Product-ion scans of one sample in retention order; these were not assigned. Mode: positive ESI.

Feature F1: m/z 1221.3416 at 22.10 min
m/z 1186.2310 <100>  1185.2491 <40>  429.1975 <28>  504.1063 <24>  355.2291 <17>  503.2811 <12>  356.0625 <12>  1170.4545 <11>  1169.7365 <11>  430.1631 <8>  341.0372 <8>  502.0530 <6>  266.9496 <5>  282.1661 <5>  446.3340 <5>  324.9620 <4>  1131.1931 <4>  519.3383 <4>  299.1526 <4>  578.1816 <4>  281.1500 <4>  947.4072 <4>  946.2582 <4>  964.3300 <4>  371.2202 <4>  1203.2035 <3>  265.0148 <3>  1175.3615 <3>  887.5638 <3>  341.9809 <3>  416.0000 <3>  651.3677 <3>  345.9205 <3>  1138.0255 <3>  505.4957 <2>  1183.7806 <2>.

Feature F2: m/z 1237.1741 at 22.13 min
m/z 1190.1479 <100>  1132.1888 <55>  1204.0173 <55>  1116.0112 <42>  1102.0756 <41>  1206.0411 <21>  1222.2452 <21>  1189.2883 <14>  1131.1520 <13>  1028.1031 <10>  1101.0437 <10>  1204.8014 <7>  1221.5262 <6>  1114.5934 <4>  1223.5846 <4>  1014.0227 <3>  1027.0665 <2>  1100.1990 <2>.

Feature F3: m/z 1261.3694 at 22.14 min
m/z 1173.9810 <100>  1099.9905 <12>  1085.9502 <11>  1151.1294 <8>  1173.0035 <8>  1244.0182 <7>  937.7422 <6>  795.5917 <6>  1170.2615 <5>  1025.0966 <4>  836.7503 <4>  951.2004 <4>  877.9913 <3>  826.4366 <3>  946.6637 <3>  817.0698 <2>  1101.4210 <2>  758.7789 <2>  669.9356 <2>.

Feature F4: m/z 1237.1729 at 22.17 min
m/z 1189.0326 <100>  1130.9736 <72>  1115.1456 <35>  1101.2078 <31>  1203.0790 <29>  1205.1140 <26>  1221.0118 <23>  1100.5396 <7>  1027.1439 <6>  1129.2535 <6>  1114.2974 <4>  1013.0397 <4>  1131.9624 <3>  1203.9664 <3>  967.2058 <2>  1113.3269 <2>  1221.9513 <2>  1099.4949 <2>.

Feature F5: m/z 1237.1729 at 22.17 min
m/z 1188.1566 <100>  1130.0668 <65>  1202.2169 <46>  1114.0685 <39>  1100.0892 <34>  1220.0037 <28>  1204.1523 <22>  1187.0977 <11>  1129.1030 <11>  1025.9648 <9>  1201.5096 <6>  1012.1384 <5>  1098.9919 <4>  1113.0825 <4>  1203.3936 <4>  1025.0648 <4>  966.1197 <3>  832.1279 <2>  1115.9933 <2>.

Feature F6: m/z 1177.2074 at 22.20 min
m/z 1129.0629 <100>  1041.1434 <43>  1055.0939 <36>  1161.1686 <29>  1145.2202 <27>  967.1234 <12>  953.0306 <11>  1071.1927 <9>  1040.0221 <9>  1160.4059 <9>  1144.5056 <8>  1143.1268 <7>  966.1754 <4>  1054.2592 <4>  879.0259 <3>  1130.1298 <2>  758.0267 <2>  1159.4031 <2>.

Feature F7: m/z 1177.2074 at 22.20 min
m/z 1128.1780 <100>  1144.1499 <60>  1040.0902 <53>  1160.0615 <41>  1054.2411 <34>  966.0861 <23>  1127.3317 <21>  1070.2849 <11>  1039.0554 <9>  952.1673 <9>  1143.0013 <6>  1053.1495 <6>  878.0922 <5>  744.2338 <5>  832.2099 <4>  1089.1066 <4>  864.0868 <3>  951.1243 <3>  1142.2219 <3>  1158.2659 <3>  1054.9653 <2>  831.0336 <2>.

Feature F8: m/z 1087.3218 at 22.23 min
m/z 1039.1974 <100>  355.1149 <63>  1053.1853 <61>  429.0875 <44>  430.0620 <34>  357.0760 <31>  356.0185 <31>  1038.4406 <30>  267.0231 <20>  325.0951 <16>  504.1802 <16>  503.1483 <15>  447.1572 <13>  341.0601 <12>  577.0953 <12>  371.1568 <12>  894.1308 <11>  863.9142 <10>  505.0950 <8>  1051.8285 <8>  578.3878 <8>  521.2640 <7>  1030.0822 <7>  766.4862 <6>  445.2587 <6>  269.0765 <6>  799.9854 <6>  283.2256 <6>  372.3751 <4>  1021.6121 <4>  1055.3660 <4>  742.2062 <4>  267.9860 <4>  342.0475 <3>  445.9952 <3>  281.2471 <3>.

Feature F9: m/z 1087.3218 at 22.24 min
m/z 1038.2059 <100>  1052.3124 <50>  355.1849 <41>  504.1520 <36>  356.2110 <35>  1051.4868 <33>  281.1281 <26>  429.0629 <25>  1037.4189 <21>  430.1584 <21>  282.0569 <20>  285.0261 <20>  1036.2886 <19>  503.2748 <18>  299.9835 <15>  445.2487 <10>  578.3818 <10>  295.2814 <10>  1071.1426 <9>  342.0480 <9>  341.0998 <8>  1044.7999 <7>  577.1005 <7>  800.5134 <7>  369.1720 <7>  428.0629 <6>  298.7927 <6>  816.3654 <5>  520.2668 <5>  1052.9598 <5>  446.1919 <4>  269.0063 <4>  864.9678 <4>  863.9108 <3>  339.9918 <3>  913.7123 <3>.

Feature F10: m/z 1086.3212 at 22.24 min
m/z 1037.2522 <100>  355.0958 <81>  429.0575 <61>  1051.1957 <50>  503.0760 <50>  1036.4934 <32>  341.1274 <26>  281.0319 <15>  997.8805 <12>  371.1762 <10>  445.0973 <10>  1021.1248 <10>  1049.4799 <7>  267.0553 <7>  373.4481 <6>  681.3433 <5>  249.1052 <5>  1001.6841 <5>  250.9537 <5>  369.0624 <5>  576.9962 <4>  359.1833 <4>  863.9647 <4>  489.0328 <4>  892.6773 <3>  799.3857 <3>  798.7601 <3>  986.6040 <3>  970.5217 <3>  815.2170 <3>  321.2879 <2>  982.1849 <2>.

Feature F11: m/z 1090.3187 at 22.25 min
m/z 1041.3160 <100>  429.1428 <57>  1040.3672 <57>  1055.3417 <43>  355.0124 <41>  819.4734 <30>  343.3287 <30>  356.0004 <26>  505.2284 <25>  579.2186 <24>  432.1088 <22>  447.2573 <22>  1025.2351 <21>  357.1659 <19>  506.0807 <19>  784.5926 <16>  433.1569 <16>  358.1336 <16>  900.7524 <13>  594.9352 <13>  729.7385 <12>  810.3035 <12>  971.7653 <11>  1013.6217 <11>  282.1776 <11>  800.9227 <11>  504.2462 <10>  577.3309 <10>  503.1313 <10>  461.0609 <9>  430.8923 <9>  283.0533 <9>  520.1136 <8>  1022.9253 <8>  507.1833 <7>  1002.1785 <6>.

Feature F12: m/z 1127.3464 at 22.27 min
m/z 1038.9779 <100>  965.2274 <49>  951.0597 <25>  905.1417 <18>  1066.9761 <17>  1109.1642 <16>  1074.9432 <16>  830.9110 <14>  1095.2588 <12>  1091.1154 <12>  1076.7980 <10>  1077.6940 <10>  1075.8549 <8>  875.1760 <8>  877.2612 <6>  812.3462 <6>  542.3134 <4>  697.4363 <3>.

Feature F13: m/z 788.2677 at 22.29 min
m/z 184.0732 <100>  237.0792 <23>  185.0768 <5>  124.9995 <2>.

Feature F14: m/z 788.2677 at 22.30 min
m/z 237.0656 <100>  184.0582 <96>  311.0815 <13>  371.0988 <10>  769.8320 <8>  445.1099 <8>  207.0453 <7>  355.0477 <7>  459.1620 <7>  385.1115 <5>  429.1222 <4>  607.2519 <4>  223.1490 <4>  745.6072 <3>  533.2286 <3>  728.6952 <3>  185.0690 <3>  281.1075 <2>  519.1550 <2>.

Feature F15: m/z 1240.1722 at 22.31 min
m/z 1191.0205 <100>  1205.1012 <45>  1103.0908 <45>  1223.2992 <39>  1117.1729 <27>  1207.2406 <19>  1222.5844 <13>  1133.1517 <12>  1102.0808 <10>  1116.2877 <10>  1015.0071 <6>  1029.1599 <6>  1101.2446 <5>  1206.6215 <5>  1028.0784 <3>  1207.9314 <3>  1027.1415 <3>  1114.9525 <3>  1012.9615 <2>  1132.1833 <2>  1014.0730 <2>.

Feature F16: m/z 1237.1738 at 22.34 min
m/z 1189.0837 <100>  1221.0580 <57>  1101.1033 <52>  1205.2079 <47>  1203.0374 <46>  1115.0887 <40>  1131.0122 <15>  1204.1882 <11>  1100.2513 <9>  1027.1110 <8>  1013.1261 <6>  1026.1146 <5>  1117.1704 <3>  1206.0927 <3>  1099.2542 <2>  939.0119 <2>  1012.1406 <2>.

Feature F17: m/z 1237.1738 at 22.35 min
m/z 1188.1862 <100>  1204.0645 <57>  1220.0999 <54>  1202.1467 <48>  1100.1154 <45>  1114.0227 <42>  1026.1647 <11>  1187.1879 <10>  1099.0923 <8>  1130.2969 <8>  1012.1119 <7>  1116.0231 <4>  1129.6041 <4>  966.1888 <3>  1218.6111 <2>  937.9897 <2>.

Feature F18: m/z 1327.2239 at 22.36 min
m/z 1277.2096 <100>  1189.2213 <70>  1293.0635 <59>  1115.0869 <31>  1101.1416 <29>  1205.1793 <25>  1203.2990 <19>  1175.0316 <15>  1276.2998 <15>  1188.3396 <15>  1220.4613 <14>  1221.1963 <14>  1263.1780 <10>  1202.4161 <8>  1086.8630 <7>  1311.2473 <7>  1204.3700 <7>  1114.1874 <6>  1131.0481 <5>  1113.3392 <4>  1187.3115 <4>  1027.0114 <4>  967.1600 <3>  1012.9972 <3>  1242.8966 <3>  1262.4135 <3>  1205.9585 <3>  475.1199 <3>  876.9476 <3>  1099.3375 <3>  864.6006 <3>  833.3884 <2>  979.2388 <2>  1025.2061 <2>  1173.2665 <2>  1277.9851 <2>.

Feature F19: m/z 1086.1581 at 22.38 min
m/z 1054.1349 <100>  1070.2075 <76>  966.1615 <12>  1069.1012 <11>  1038.3470 <5>.

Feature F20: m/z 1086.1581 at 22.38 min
m/z 1053.1526 <100>  1069.1128 <78>  965.1248 <20>  997.8897 <3>.

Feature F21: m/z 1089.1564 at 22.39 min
m/z 1072.2463 <100>  1056.2085 <88>  968.2529 <22>  967.4694 <5>  866.0686 <5>  1055.2666 <4>  1001.1333 <3>  894.0949 <3>  1070.9287 <3>  778.2542 <2>  536.9781 <2>  971.7403 <2>  792.9658 <2>.

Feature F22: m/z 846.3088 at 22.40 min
m/z 755.2089 <100>  237.0500 <16>  787.6355 <15>  503.0895 <6>  533.1230 <4>  429.0838 <3>  281.0276 <3>  741.1499 <3>  311.0995 <2>  355.0739 <2>.

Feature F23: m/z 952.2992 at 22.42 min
m/z 903.3043 <100>  237.1031 <16>  902.3716 <13>  681.1741 <7>  607.1640 <4>  311.1279 <2>.

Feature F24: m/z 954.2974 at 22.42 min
m/z 237.0791 <100>  238.0797 <25>  239.0758 <19>  311.0978 <6>  163.0603 <5>  207.0685 <5>  223.0635 <4>  312.0987 <2>.

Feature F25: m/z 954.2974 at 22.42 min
m/z 905.1724 <100>  904.2056 <60>  237.0670 <15>  238.0578 <4>  683.1429 <4>  682.1714 <3>  239.0477 <2>.

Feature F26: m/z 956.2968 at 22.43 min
m/z 237.0793 <100>  239.0760 <48>  238.0800 <43>  240.0769 <9>  163.0603 <6>  223.0638 <5>  207.0688 <5>  311.0980 <4>  313.0955 <3>  241.0720 <3>  312.0985 <3>  209.0654 <2>  225.0586 <2>.

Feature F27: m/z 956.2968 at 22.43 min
m/z 906.2020 <100>  907.2234 <75>  237.0606 <12>  239.0727 <5>  238.0691 <5>  684.1792 <3>  683.2887 <3>  904.5169 <3>  685.2422 <2>.

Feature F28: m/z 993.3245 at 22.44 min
m/z 728.9229 <100>  149.0448 <58>  221.0842 <56>  594.9379 <54>  534.9696 <34>  147.0653 <33>  460.9508 <32>  654.9031 <31>  400.9846 <25>  281.0511 <19>  742.9750 <19>  225.0444 <18>  341.0160 <18>  668.9586 <18>  608.9863 <13>  299.0609 <11>  207.0327 <11>  239.0944 <10>  475.0078 <9>  355.0701 <9>  326.9655 <8>  344.9795 <8>  359.0265 <6>  396.3255 <5>  681.5587 <4>  421.9188 <4>  120.9292 <4>  774.0936 <4>  582.2391 <4>  153.1215 <4>  149.9653 <4>  263.0901 <4>  268.1012 <4>  321.6631 <4>.

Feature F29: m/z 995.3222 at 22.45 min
m/z 907.0680 <100>  906.0917 <18>  833.0557 <16>  819.0458 <8>  818.0908 <4>  832.0192 <3>  905.0997 <3>  699.0261 <3>  817.0380 <2>  685.0672 <2>  744.1978 <2>.

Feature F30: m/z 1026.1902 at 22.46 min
m/z 729.9215 <100>  149.0446 <66>  221.0840 <57>  728.9216 <45>  595.9368 <41>  147.0654 <37>  594.9360 <29>  655.9026 <29>  743.9739 <27>  460.9510 <27>  534.9694 <26>  535.9700 <25>  400.9841 <25>  281.0508 <23>  461.9511 <18>  654.9026 <17>  669.9554 <16>  225.0427 <15>  341.0172 <15>  401.9845 <15>  222.0848 <14>  609.9891 <13>  239.0947 <11>  207.0323 <10>  742.9733 <10>  608.9883 <9>  299.0614 <9>  668.9552 <9>  326.9657 <9>  342.0176 <8>  475.0021 <8>  282.0514 <7>  344.9760 <7>  359.0282 <7>  817.9926 <7>  150.0433 <6>.

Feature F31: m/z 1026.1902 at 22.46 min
m/z 994.1042 <100>  993.2100 <67>  906.1030 <25>  905.1255 <17>  1010.1798 <14>  1009.2382 <10>  832.0624 <2>  994.7414 <2>  818.0310 <2>  1008.5635 <2>.

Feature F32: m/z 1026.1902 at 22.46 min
m/z 728.9224 <100>  149.0447 <54>  594.9363 <52>  221.0841 <52>  534.9694 <39>  460.9515 <34>  147.0654 <32>  654.9040 <31>  400.9843 <28>  742.9746 <26>  281.0509 <23>  668.9543 <16>  608.9886 <15>  341.0175 <13>  299.0615 <11>  475.0035 <10>  225.0429 <10>  239.0942 <10>  207.0324 <9>  326.9657 <8>  359.0282 <7>  816.9963 <7>  344.9752 <6>  266.9982 <5>  415.0354 <5>  285.0100 <5>  167.0554 <5>  355.0716 <4>  640.8475 <4>  849.8595 <3>  418.9952 <3>  712.8904 <3>  848.8627 <2>  726.9463 <2>.

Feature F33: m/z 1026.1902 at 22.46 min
m/z 993.1700 <100>  905.0615 <32>  992.5536 <18>  1009.0460 <11>  831.0584 <4>  993.9016 <2>  817.0135 <2>.

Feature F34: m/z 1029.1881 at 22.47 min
m/z 149.0446 <100>  730.9208 <96>  731.9178 <85>  221.0842 <68>  147.0655 <48>  596.9347 <43>  729.9200 <36>  595.9355 <29>  400.9838 <28>  656.9006 <28>  281.0508 <25>  535.9691 <24>  745.9727 <24>  536.9669 <23>  462.9492 <23>  222.0844 <23>  402.9844 <22>  461.9550 <21>  744.9636 <21>  460.9498 <20>  282.0516 <18>  401.9852 <17>  534.9702 <17>  597.9367 <17>  657.8948 <17>  669.9566 <15>  728.9256 <14>  594.9354 <14>  225.0446 <14>  671.9528 <13>  670.9586 <13>  655.9052 <13>  341.0157 <12>  239.0948 <12>  610.9893 <11>  151.0411 <11>.

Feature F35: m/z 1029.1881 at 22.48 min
m/z 996.0837 <100>  995.1058 <63>  908.0451 <25>  907.0751 <16>  1012.1353 <16>  1011.0995 <14>  906.0847 <3>.

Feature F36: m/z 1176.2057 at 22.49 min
m/z 1142.0638 <100>  1128.1136 <46>  1160.0690 <36>  1040.0837 <33>  1054.1902 <17>  1144.0951 <14>  966.0868 <10>  1127.2566 <9>  952.0650 <5>  1142.8738 <5>  1039.1935 <5>  965.1220 <3>  832.0353 <3>  1069.9431 <2>  878.1296 <2>  1053.0946 <2>  892.2064 <2>  950.9593 <2>.

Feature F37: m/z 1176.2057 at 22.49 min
m/z 1141.1544 <100>  1127.0266 <71>  1038.9750 <55>  1159.0706 <44>  1142.9772 <24>  1140.4648 <23>  1053.0924 <23>  964.9928 <18>  950.9622 <15>  876.9730 <5>  1157.8999 <5>  1069.1306 <4>  905.0709 <3>  831.0099 <3>  743.0115 <3>  817.0010 <2>  891.0870 <2>.

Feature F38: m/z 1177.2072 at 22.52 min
m/z 1144.1472 <100>  1130.1735 <57>  1042.1326 <33>  1162.2390 <27>  1146.1444 <20>  1056.0365 <12>  1161.4749 <10>  968.1673 <9>  1041.1567 <8>  967.0665 <7>  954.1174 <7>  1144.9504 <6>  953.2733 <6>  1040.1798 <4>  1129.0895 <4>  792.7566 <3>  880.2208 <3>  1072.0375 <3>  1142.5981 <2>.

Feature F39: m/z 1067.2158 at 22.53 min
m/z 1049.5391 <100>  979.1260 <99>  878.2679 <81>  1006.7073 <68>  817.0709 <50>  891.1157 <47>  576.7304 <42>  600.4189 <41>  977.5980 <40>  948.0167 <37>  683.1043 <36>  1048.6165 <34>  458.2855 <32>  1008.9924 <26>  563.4044 <25>  982.5681 <23>  779.5158 <23>  1007.9329 <22>  839.8730 <18>  408.3372 <15>  1031.6052 <14>  896.7487 <13>  935.2271 <12>  608.7284 <10>  863.4747 <9>.

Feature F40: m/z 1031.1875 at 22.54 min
m/z 997.1178 <100>  998.1094 <51>  909.1070 <19>  1013.1907 <18>  910.0845 <11>  1014.1472 <10>  908.1512 <7>  1012.4799 <4>  907.0179 <2>.

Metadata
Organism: Homo sapiens
Study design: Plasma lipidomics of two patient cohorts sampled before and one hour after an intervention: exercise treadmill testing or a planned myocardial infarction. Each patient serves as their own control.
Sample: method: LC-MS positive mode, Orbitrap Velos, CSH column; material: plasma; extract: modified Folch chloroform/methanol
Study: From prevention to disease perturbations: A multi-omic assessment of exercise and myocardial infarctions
